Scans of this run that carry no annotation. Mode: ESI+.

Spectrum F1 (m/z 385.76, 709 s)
strong (>30%): 324.65
medium (5-30%): 325.65 385.76 385.67 173.55
weak (<5%): 155.26 95.18

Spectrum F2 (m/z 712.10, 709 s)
strong (>30%): 712.10
medium (5-30%): 509.78 443.63 173.54 712.25 510.78 137.18
weak (<5%): 312.57 444.63 311.57 125.22 496.86 203.33 95.18 259.41 485.88 415.72 260.41 347.56 415.68 525.82 229.37 495.86 121.03 536.39 200.16

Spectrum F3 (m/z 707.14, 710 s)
strong (>30%): 509.85 510.86 325.56
medium (5-30%): 259.41 251.45 173.54 141.23 203.33 173.55 95.18 227.35 243.36 125.22 326.56 260.42 477.79 495.82 509.89
weak (<5%): 81.15 309.55 478.80 97.20 707.08 129.01 308.34 683.99 174.81

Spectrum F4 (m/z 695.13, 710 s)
strong (>30%): 497.84 245.38 227.35 327.58 498.84
medium (5-30%): 695.04 235.44 189.30 97.20 271.50 173.54 228.36 95.18 311.57 81.15 125.22 328.58 217.41 109.21 695.14 146.85 146.84
weak (<5%): 158.17 191.05 192.06 524.39 92.87 189.05

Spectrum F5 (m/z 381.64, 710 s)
strong (>30%): 381.64
medium (5-30%): 173.55 381.60 173.54 359.38 69.14 95.18 81.15
weak (<5%): 97.20 109.21 121.22 83.17 363.57 381.76 67.12 111.23 245.47 89.15 350.69 141.82 339.87 253.74 79.97 122.96

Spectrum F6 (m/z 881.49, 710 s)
strong (>30%): 94.16 173.54 881.49
medium (5-30%): 678.04 313.58 155.22 284.53 654.10 547.87 320.32 192.71 192.42 152.98 95.16 158.97 160.03 136.55 177.67 189.18 135.93 113.89 105.95 105.95
weak (<5%): 107.26 102.95 92.63

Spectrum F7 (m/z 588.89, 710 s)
strong (>30%): 327.58 225.44 553.82
medium (5-30%): 253.47 328.58 129.18 554.82 226.45 95.18 327.61 83.17 173.54
weak (<5%): 146.85 235.44 81.15 133.23 126.77 97.20 248.63 146.86

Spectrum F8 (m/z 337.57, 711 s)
strong (>30%): 273.46
medium (5-30%): 119.20 245.43 173.54 161.26 305.51 274.46 133.23
weak (<5%): 255.43 337.61 105.17 145.24 81.15 175.29 279.37 107.19 210.17 158.13 72.09

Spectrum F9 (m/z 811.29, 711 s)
strong (>30%): 468.83 313.58 469.84
medium (5-30%): 156.26 230.37 174.28 173.54 314.59 139.21 486.86
weak (<5%): 451.79 157.24 128.23 811.34 586.03 201.35 138.23 452.80 111.19 486.76 603.60 213.32 175.27 315.81

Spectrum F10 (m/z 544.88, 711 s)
strong (>30%): 262.38 544.88
medium (5-30%): 173.55 263.38 220.29 173.54 218.34 176.26
weak (<5%): 217.31 234.36 202.26 544.97 545.01 251.45 210.64 181.73

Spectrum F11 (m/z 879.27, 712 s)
strong (>30%): 155.22 879.47
medium (5-30%): 879.37 241.35 94.16 313.58 311.57 146.85 539.68 843.37 395.79 173.54 156.23 259.37 234.83 345.52 173.55 216.43 171.52 169.75 144.84 144.59 144.40 118.86 142.70 146.86 102.86 98.92

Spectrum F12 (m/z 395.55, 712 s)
strong (>30%): 89.15 173.54
medium (5-30%): 145.27 252.30 90.15 173.55 379.68 146.27 239.39 251.30 71.16 83.17 133.22 195.32 73.14 295.52 130.22
weak (<5%): 280.58 85.19 74.91 207.21 85.88 66.01 112.09 273.92

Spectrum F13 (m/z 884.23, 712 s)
strong (>30%): 173.54 884.23 281.38 367.50 313.58
medium (5-30%): 884.38 453.62 539.74 625.87 540.75 884.51 368.51 195.26 641.24 247.51 525.90 595.98 282.38 196.81 282.13 228.89 157.02 112.94 115.89 136.26 118.53 132.82 103.76

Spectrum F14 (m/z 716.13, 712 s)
strong (>30%): 716.13
medium (5-30%): 513.81 313.59 101.16 455.83 443.63 514.82
weak (<5%): 209.27 173.54 89.15 146.85 331.61 210.19 166.80 90.26 104.57 121.49 83.55 146.84 646.06 205.13 307.79 184.26 123.22

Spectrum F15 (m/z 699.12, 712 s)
strong (>30%): 313.58 331.61 339.63 265.52
medium (5-30%): 511.80 357.65 239.47 314.59 699.11 127.17 91.13 340.63 173.54 85.11 95.18 247.49 699.17 429.60 145.19 332.62 111.23 699.22 121.22 358.66 81.15 290.79 137.18 378.68

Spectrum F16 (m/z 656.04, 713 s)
strong (>30%): 314.59 313.58 332.62
medium (5-30%): 331.61 239.47 240.48 95.18 315.59 91.13 109.21 146.85 639.13 85.11 163.22 81.15 97.20 173.54 146.85 85.19 162.97 123.24 97.12 186.43 80.08 162.98 459.10 192.11

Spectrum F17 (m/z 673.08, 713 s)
strong (>30%): 313.58 331.61
medium (5-30%): 239.47 314.59 332.62 85.11 95.18 163.22 145.19 127.16 91.13
weak (<5%): 83.17 97.12 109.21 240.48 81.15 173.55 123.24 97.20 298.57 85.19

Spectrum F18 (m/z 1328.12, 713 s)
strong (>30%): 313.58 331.61 173.54 332.62 314.59
medium (5-30%): 239.47 240.48 163.22 145.19 257.50
weak (<5%): 197.40 1232.92 239.32 272.15 425.32 366.05 198.31 231.21 256.54 239.03 120.69 152.52 291.08 142.17 190.35 173.94 124.09

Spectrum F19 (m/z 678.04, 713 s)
strong (>30%): 678.04
medium (5-30%): 515.83
weak (<5%): 516.83 677.91 678.18 678.15

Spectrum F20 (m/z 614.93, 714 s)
strong (>30%): 353.62 173.54 579.86
medium (5-30%): 354.62 580.86 415.67 89.15 233.46 133.22 615.09 569.79 121.22 279.51 261.48 95.18 81.15 135.25 109.21 149.28 243.45 177.29
weak (<5%): 583.66 307.71 81.01 147.93

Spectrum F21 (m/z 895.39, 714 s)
strong (>30%): 173.54 108.19 895.52 311.57 299.44 535.89
medium (5-30%): 536.90 312.57 313.58 351.60 287.04 513.81 380.51 637.37 202.23 421.37 206.27 341.06 162.81 160.42 216.68 109.19 196.91 147.76 139.35 122.74 169.07 93.15

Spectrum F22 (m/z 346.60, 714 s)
strong (>30%): 251.45 173.54 346.62 346.69
medium (5-30%): 219.39 297.50 95.18 109.21 265.44 279.47 123.24 252.45 201.36 81.15 121.22 247.41 305.48
weak (<5%): 189.81 149.04 67.95 71.06 127.91

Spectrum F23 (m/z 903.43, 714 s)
strong (>30%): 173.54 313.58 543.93
medium (5-30%): 544.93 305.46 314.59 173.55 903.52 513.81 696.48 293.20 384.94 235.02 276.15 148.30 206.67 120.19 172.58 105.93 121.31 109.48

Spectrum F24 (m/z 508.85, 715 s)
strong (>30%): 312.57 238.46 330.60 237.46 220.43 311.57 329.60 219.43
medium (5-30%): 121.22 135.25 331.60 256.49 313.58 81.15 95.18 255.48

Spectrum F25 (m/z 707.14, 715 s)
strong (>30%): 510.86 511.87 245.38 259.41 327.58 479.81 309.55 227.35 125.22
medium (5-30%): 325.56 509.85 326.56 260.42 173.54 189.30 171.27 203.33 251.45 235.44 252.45 496.83 497.84
weak (<5%): 546.79 689.86 182.97 343.24 550.16

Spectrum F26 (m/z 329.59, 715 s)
strong (>30%): 237.46 219.43 121.22 311.57 135.25 81.15 83.17 95.18 69.14 67.12 97.20 107.19 149.28
medium (5-30%): 123.24 109.21 93.16

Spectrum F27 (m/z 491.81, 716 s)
strong (>30%): 237.46 311.57 219.43 135.25
medium (5-30%): 121.22 329.60 312.57 81.15 83.17 255.48 238.46 123.24 95.18 220.43 109.21 97.20 491.79
weak (<5%): 491.82 313.16 417.29 446.76 213.15 275.71 103.01

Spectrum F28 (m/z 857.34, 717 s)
strong (>30%): 313.58 497.84 498.85 314.59
medium (5-30%): 241.35 259.37 173.55 139.21 167.24 173.54 479.81
weak (<5%): 242.35 857.37 313.56 260.38 140.22 331.61 361.54 93.16 621.98 168.24 291.06 414.27 155.10 388.26 161.89 161.81 134.98

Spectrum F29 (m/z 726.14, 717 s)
strong (>30%): 499.91 173.54 500.91 726.14
medium (5-30%): 313.59 261.44 686.12 537.92 499.94
weak (<5%): 116.80 95.18 487.68 124.24 112.38 237.11 100.56 307.26 306.69 112.37 87.33 93.16 92.65

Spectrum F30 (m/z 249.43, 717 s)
strong (>30%): 249.43 193.31 222.41 173.55 173.54
medium (5-30%): 85.04 57.13 167.18 126.11 249.44 204.38 249.39 144.14 137.20 97.32 241.26 135.25 66.02 155.15 180.12 64.39 98.25 165.42
weak (<5%): 57.89 84.94

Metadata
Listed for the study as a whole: Synechococcus, environmental samples
MS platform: Orbitrap ID-X
Preparation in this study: Solid-phase extraction (PPL) of marine DOM and algal extracts; LC-MS/MS on Orbitrap ID-X, positive mode, data-dependent MS2.
This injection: material: algal extract; extract: PPL solid-phase extraction; method: Orbitrap ID-X, positive mode, MS2
Dataset: DOM Interlab-LCMS 2021 - lab13
